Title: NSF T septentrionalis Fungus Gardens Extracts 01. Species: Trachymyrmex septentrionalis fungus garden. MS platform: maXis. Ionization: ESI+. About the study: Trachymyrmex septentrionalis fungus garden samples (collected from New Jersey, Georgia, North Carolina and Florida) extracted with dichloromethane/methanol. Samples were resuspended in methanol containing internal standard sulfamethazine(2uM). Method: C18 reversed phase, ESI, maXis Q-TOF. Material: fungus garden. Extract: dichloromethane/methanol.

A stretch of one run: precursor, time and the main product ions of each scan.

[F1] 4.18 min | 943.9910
189.093:19 235.130:15 327.914:18 331.085:19 339.076:21 386.474:26 387.891:25 401.152:14 443.154:16 464.817:15 497.110:18 498.487:25 528.005:14 559.165:16 617.129:16 618.132:23 649.106:15 657.529:16 661.095:14 693.378:18 701.813:20 711.009:15 763.308:17 783.242:14 853.189:15 903.007:14 925.351:14 943.987:100

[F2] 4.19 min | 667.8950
177.114:100 178.116:29 219.123:73 221.136:62 232.122:36 275.087:33 283.175:29 306.275:29 327.201:43 369.315:33 370.316:27 393.206:26 420.268:30 423.094:34 435.205:39 452.143:28 464.090:25 467.569:36 502.550:31 533.548:28 551.306:32 552.253:27 559.812:25 585.486:31 615.079:53 634.145:29 639.347:32 652.476:27

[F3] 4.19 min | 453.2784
177.109:38 190.118:40 206.069:37 221.135:48 239.155:44 287.154:35 306.149:42 313.062:43 320.960:36 349.183:100 358.169:46 370.144:32 375.206:39 375.245:35 393.213:36 394.684:38 404.030:32 417.112:33 435.219:36 437.233:55 438.892:42 451.261:36

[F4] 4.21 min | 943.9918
222.082:14 227.127:12 248.116:16 285.170:14 356.284:11 385.974:11 404.490:15 460.985:14 461.160:13 498.500:12 499.490:13 505.212:13 512.160:13 585.299:12 593.161:11 605.563:13 624.626:12 639.375:11 647.006:14 659.208:11 693.017:12 725.153:11 769.815:11 777.850:19 845.920:14 901.999:14 903.030:11 943.987:100

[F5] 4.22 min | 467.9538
168.107:74 177.108:58 198.921:28 215.130:40 232.129:34 241.120:28 264.030:35 283.174:51 285.061:28 287.024:29 290.133:29 328.204:32 349.178:44 359.241:31 363.058:34 375.195:35 393.204:63 437.233:100 463.246:33

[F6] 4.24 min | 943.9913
282.035:15 349.198:11 387.090:13 389.129:23 399.182:13 424.475:15 424.974:14 455.087:12 480.494:17 498.492:11 552.089:11 557.304:15 592.951:12 621.187:14 634.105:13 663.980:13 683.014:12 687.276:13 697.817:16 700.475:16 725.192:13 761.322:20 778.215:18 790.100:12 792.496:12 821.341:12 901.994:11 943.996:100

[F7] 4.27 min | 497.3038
188.103:44 210.131:31 305.154:35 349.181:44 375.202:66 393.213:47 437.228:88 439.726:31 479.244:36 481.259:100

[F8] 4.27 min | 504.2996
212.137:51 218.096:64 277.098:78 284.139:51 305.162:59 309.192:56 391.033:52 397.181:52 419.243:51 437.234:100 479.017:58

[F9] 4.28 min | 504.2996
177.111:74 181.080:42 215.056:41 262.128:37 281.039:39 284.134:37 315.662:47 349.176:39 365.130:37 380.189:46 393.203:40 393.683:38 408.207:41 415.139:45 437.241:100 439.874:54

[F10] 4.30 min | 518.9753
177.109:70 221.136:59 349.188:92 353.098:100 375.199:67 386.478:81 393.206:74 395.479:83 424.492:62 481.259:77 516.342:58

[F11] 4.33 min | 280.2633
179.040:6 181.065:11 185.131:11 189.122:16 191.064:7 194.113:10 201.052:17 207.975:12 210.222:13 211.218:13 215.053:10 216.018:10 218.083:20 225.123:12 240.915:13 242.920:13 243.080:8 244.081:5 248.038:12 250.009:17 256.234:9 262.126:8 273.067:13 277.248:10 280.265:100

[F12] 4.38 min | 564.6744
177.111:100 210.114:55 219.123:58 221.143:93 240.116:51 265.164:57 277.095:62 279.090:54 283.171:79 350.675:55 372.190:65 419.218:51 460.295:52 491.266:52 512.285:58 525.272:90 526.797:61 527.747:55 536.000:60 540.635:52

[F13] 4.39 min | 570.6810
177.114:100 198.088:33 221.139:45 262.131:37 309.190:41 349.187:28 375.206:44 393.205:85 437.245:41 481.263:86 500.276:36 525.290:78 547.339:26 552.306:39

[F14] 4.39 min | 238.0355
167.995:100 169.000:29 169.986:9 170.030:5 181.106:8 187.150:8 194.045:7 221.011:5 238.032:29

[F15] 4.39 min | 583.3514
177.112:43 188.104:100 221.141:67 232.131:43 331.173:45 349.179:43 438.238:54 507.274:32 525.295:33

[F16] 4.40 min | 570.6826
177.111:48 193.061:44 217.094:47 221.142:100 265.166:41 386.477:39 393.214:78 416.725:44 437.234:50 441.725:38 456.123:44 456.214:51 479.244:47 481.261:56 509.265:43 525.281:40 537.216:41 570.687:77

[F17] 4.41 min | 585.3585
177.110:100 188.103:40 190.116:36 207.123:39 221.144:43 238.166:38 243.119:44 243.154:46 277.124:37 284.184:41 305.155:40 371.230:58 372.139:45 375.191:36 389.697:36 393.205:74 437.236:87 456.302:41 481.266:96 549.338:43 563.768:38 567.304:52 569.312:73 583.315:47

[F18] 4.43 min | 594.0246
177.115:52 194.141:12 210.119:17 219.121:17 221.140:17 287.052:100 291.153:12 306.158:14 327.199:11 331.176:17 339.171:11 349.178:19 353.191:14 378.005:12 468.004:11 476.230:11 481.258:13 512.268:11 525.288:16 551.307:12 569.314:18 591.274:11

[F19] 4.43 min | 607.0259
177.112:77 188.103:100 221.135:40 223.156:52 281.170:62 283.171:53 305.161:41 327.197:64 331.181:42 349.181:71 435.220:40 437.240:88 481.272:57 526.293:48 570.321:44 600.317:38 605.287:38

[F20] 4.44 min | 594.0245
177.120:26 191.019:21 219.120:32 221.122:15 221.148:18 233.073:16 283.174:23 287.056:100 287.130:20 318.885:18 324.015:15 324.910:17 345.005:20 353.222:14 380.189:17 397.237:25 398.651:17 416.031:16 417.209:19 417.260:17 467.139:15 476.247:18 486.088:14 488.107:15 524.200:16 531.516:19 554.303:19 557.020:15

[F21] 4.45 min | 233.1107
176.946:1 200.022:2 218.088:4 219.106:5 233.111:100

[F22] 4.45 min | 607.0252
177.113:100 188.108:21 199.093:23 312.073:22 331.171:47 342.927:19 343.659:19 353.052:23 371.225:28 394.207:24 402.195:20 424.702:19 446.719:25 460.745:25 463.108:19 468.245:23 470.783:22 471.996:22 481.261:21 485.973:23 486.751:21 520.271:22 569.183:20 569.989:24 584.006:21 586.972:20 587.250:20 605.358:31

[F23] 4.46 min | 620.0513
160.042:45 177.113:42 188.100:46 199.135:44 223.158:52 265.159:60 269.042:74 291.111:55 298.164:48 349.194:64 363.994:44 378.105:49 389.133:46 393.198:51 412.118:45 425.223:44 436.199:48 513.280:47 524.304:43 525.307:47 526.301:53 537.787:48 540.001:58 560.247:58 567.303:87 586.301:61 616.669:100 617.261:60

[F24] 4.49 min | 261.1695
175.962:7 181.976:100 182.978:15 183.966:5 189.939:7 193.956:7 195.081:10 199.992:12 203.108:8 203.939:8 207.952:7 219.071:6 219.118:7 221.939:11 222.938:9 223.931:9 225.957:6 239.936:20 239.999:6 241.955:9 244.130:7 253.905:6 257.957:6 258.954:7

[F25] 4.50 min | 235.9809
166.983:18 167.994:100 168.997:21 181.967:26 184.981:25 189.107:37 190.123:41 197.062:19 201.065:34 202.091:23 213.072:9 219.092:25 233.115:39 234.117:79

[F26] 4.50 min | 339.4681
165.977:8 179.992:8 181.974:95 182.975:36 183.977:10 204.995:14 207.984:10 209.990:11 210.911:8 215.003:9 217.958:9 221.937:53 232.979:10 233.966:15 239.944:51 241.975:16 257.956:31 258.957:11 259.035:13 261.957:12 269.952:13 275.965:100 276.967:11 287.963:20 289.962:20 293.143:13 301.983:16 305.979:11

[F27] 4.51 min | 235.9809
167.994:100 168.996:19 179.035:9 184.103:18 187.075:11 188.080:19 189.166:13 193.088:18 196.226:9 223.089:12 234.089:21 234.117:24

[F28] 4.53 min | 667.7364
177.110:100 208.137:20 219.124:19 221.139:38 223.155:24 288.148:22 297.116:16 303.140:17 303.901:16 327.196:16 330.170:30 347.172:32 353.207:18 393.214:41 395.224:21 446.228:19 466.021:19 520.019:17 525.270:20 565.764:20 572.315:16 586.973:27 599.332:21 606.244:18 632.312:16 650.493:22 657.363:49 664.690:24

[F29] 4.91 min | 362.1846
167.004:7 185.012:76 189.007:12 193.091:7 203.024:87 205.079:8 207.075:27 216.090:8 221.034:87 222.035:10 248.118:100 248.174:7 248.240:13 249.123:8 257.121:41 267.087:22 268.101:13 285.064:19 285.100:71 287.098:16 299.271:7 303.109:44 304.114:8 305.126:8 321.117:8 331.067:9 343.130:19 352.142:7

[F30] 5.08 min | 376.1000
175.001:10 183.025:15 192.075:17 193.091:10 194.090:19 200.053:13 206.059:9 208.098:10 211.050:16 212.054:24 212.109:12 216.016:17 221.080:15 226.068:44 227.074:11 228.057:14 244.108:19 254.061:100 255.066:22 256.996:9 266.100:10 272.071:11 282.060:87 283.062:15 286.057:16 332.162:10 360.162:9 374.168:10

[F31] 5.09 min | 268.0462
167.994:100 168.093:14 169.001:41 169.986:8 197.132:13 199.042:9 202.076:6 208.023:29 209.070:12 210.063:9 210.220:56 211.226:22 213.169:11 216.087:10 222.050:23 224.052:32 225.192:13 226.119:8 242.058:10 250.038:11 251.037:7 252.045:15 253.156:14 268.044:14

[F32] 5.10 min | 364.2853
176.106:8 177.112:6 182.062:10 191.963:7 195.080:8 204.157:11 217.156:19 218.154:55 239.264:9 244.130:8 250.182:12 265.155:7 281.196:7 282.209:100 283.209:6 285.309:6 289.181:7 300.017:7 300.225:16 303.123:6 308.116:11 314.182:6 321.064:9 329.186:7 331.213:8 334.050:10 341.089:8 364.285:12

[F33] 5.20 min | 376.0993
168.058:12 176.059:14 178.078:9 179.097:12 181.062:11 181.163:12 182.079:39 183.072:13 191.081:11 195.077:7 197.098:100 198.096:15 207.083:11 210.083:8 213.159:11 216.141:12 220.050:8 225.094:24 244.108:20 251.071:10 253.153:9 261.042:8 268.984:11 287.130:11 315.061:11 339.226:8 343.138:17 358.091:7

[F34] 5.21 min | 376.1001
171.075:10 177.089:6 178.080:15 179.084:19 180.084:9 181.066:22 182.070:22 189.144:8 196.084:7 197.099:100 207.080:16 212.114:10 225.093:33 230.106:7 237.125:7 238.922:7 244.117:9 245.099:16 247.094:7 285.098:7 294.206:8 333.156:10 337.069:11 344.200:7 357.126:8 358.107:13 358.169:8 360.169:6

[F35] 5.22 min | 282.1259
173.139:5 181.101:4 185.025:4 187.020:5 200.046:100 201.052:11 202.047:19 203.052:6 227.117:4 265.110:5 280.261:6 282.124:47

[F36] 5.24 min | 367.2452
175.092:7 193.040:10 195.101:8 208.132:12 211.149:8 218.162:7 225.106:9 236.116:8 241.184:15 247.096:7 254.154:11 266.109:9 280.041:7 283.208:8 284.119:8 287.063:16 288.188:10 304.199:11 304.975:7 308.108:8 331.220:11 333.173:17 349.161:9 350.208:7 351.175:7 361.259:7 365.363:9 367.243:100

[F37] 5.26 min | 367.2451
189.961:47 191.047:18 207.101:20 213.090:19 213.124:23 219.075:16 220.032:16 236.134:27 240.007:17 243.142:16 244.008:48 244.117:14 247.154:17 251.146:20 257.219:15 259.055:17 287.071:23 288.070:14 289.187:21 309.115:17 314.112:14 318.094:17 319.163:14 323.068:14 341.098:22 350.065:17 351.186:19 367.244:100

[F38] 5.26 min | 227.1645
188.044:31 197.130:16 198.041:11 200.054:100 201.044:17 202.055:13 210.045:11 223.047:18 225.192:14

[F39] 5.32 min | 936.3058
187.035:9 199.160:10 238.082:9 293.078:10 299.052:81 300.056:12 300.928:9 322.153:11 387.174:10 395.204:11 401.226:9 409.167:22 427.143:10 437.274:9 440.094:11 445.093:11 457.324:12 461.109:23 473.369:10 488.272:10 519.134:9 539.151:100 539.684:11 540.155:22 541.186:14 667.287:10 673.393:10 742.708:10

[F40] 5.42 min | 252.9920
165.977:10 165.996:5 166.986:35 167.992:100 168.990:11 169.992:18 195.082:4 198.959:35 199.966:82 200.957:21 201.962:17 252.994:8

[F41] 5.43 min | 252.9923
165.978:27 166.989:16 167.993:55 168.981:7 169.988:14 198.959:75 199.966:100 200.963:11 201.960:16

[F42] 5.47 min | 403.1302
321.052:100 322.057:20 323.048:12 403.126:10

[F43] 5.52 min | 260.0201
165.978:37 166.044:4 166.983:35 167.010:12 167.047:3 167.066:5 167.971:4 168.980:15 178.127:4 179.019:4 187.141:4 198.221:5 199.043:11 200.051:3 202.036:4 203.151:6 213.165:7 216.072:8 221.100:4 226.036:4 227.042:5 228.042:4 228.065:3 252.912:6 255.066:5 260.018:100

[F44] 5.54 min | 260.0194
165.976:10 166.986:29 167.059:8 167.995:5 168.982:5 178.075:3 198.043:6 199.025:2 227.043:4 228.111:2 243.010:2 243.087:3 244.083:2 260.019:100

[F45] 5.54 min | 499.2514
181.060:2 184.977:3 217.096:3 220.098:3 235.083:2 237.091:3 238.098:5 243.101:3 253.096:10 254.097:3 255.109:3 299.099:14 300.107:6 324.132:3 331.134:2 331.173:4 347.122:4 355.093:3 367.173:7 401.277:3 413.231:3 422.075:2 434.095:3 455.302:3 466.092:4 482.292:3 497.279:18 499.251:100

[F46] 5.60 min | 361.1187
174.125:5 175.004:5 175.145:6 193.122:13 201.090:8 211.135:9 223.072:5 225.149:5 229.048:8 229.103:6 230.041:8 230.060:6 242.045:10 257.058:100 258.059:20 269.150:6 270.065:87 271.066:10 273.193:5 279.044:5 282.183:5 283.075:6 299.221:6 301.245:6 316.096:6 333.105:11 359.218:12 361.120:17

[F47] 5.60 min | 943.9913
400.211:16 424.961:15 425.334:17 436.101:17 439.147:20 441.119:18 482.175:14 486.229:14 488.166:16 506.065:15 526.699:20 527.343:17 530.212:15 537.211:22 548.315:16 561.086:17 576.065:15 588.305:14 617.089:14 635.697:18 639.035:19 683.420:15 683.627:16 708.571:17 849.447:14 865.862:15 918.527:16 943.981:100

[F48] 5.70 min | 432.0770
176.077:10 210.072:9 217.113:10 225.162:14 227.177:9 252.127:22 253.131:10 284.148:10 294.993:9 299.122:10 316.190:8 317.208:9 325.001:37 329.182:9 335.197:10 343.012:50 348.193:9 349.078:10 351.027:11 354.059:10 361.023:91 362.024:22 363.037:23 369.330:10 379.034:100 380.042:25 383.033:10 423.145:8

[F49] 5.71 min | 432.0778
182.100:18 200.105:19 226.147:26 228.180:17 251.975:32 252.123:19 253.128:17 284.149:27 288.197:40 306.203:29 325.002:50 332.227:22 334.201:43 335.203:57 342.134:19 343.015:45 345.028:18 348.240:20 349.076:25 351.300:17 361.025:90 367.255:17 368.234:28 379.036:100 379.315:20 395.356:17 398.135:21 430.103:21

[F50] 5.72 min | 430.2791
191.108:6 202.084:7 207.084:8 213.095:7 219.123:12 220.132:18 234.116:27 241.101:9 247.119:7 252.124:25 273.139:7 273.224:6 274.146:6 274.179:14 284.156:29 288.197:27 289.197:6 306.205:30 316.190:41 318.195:9 328.099:8 334.199:100 335.205:31 338.016:8 349.033:7 361.024:16 366.235:12 379.036:26

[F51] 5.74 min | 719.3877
331.129:14 333.204:100 334.207:20 335.218:41 336.229:5 387.190:7 409.173:54 410.174:6
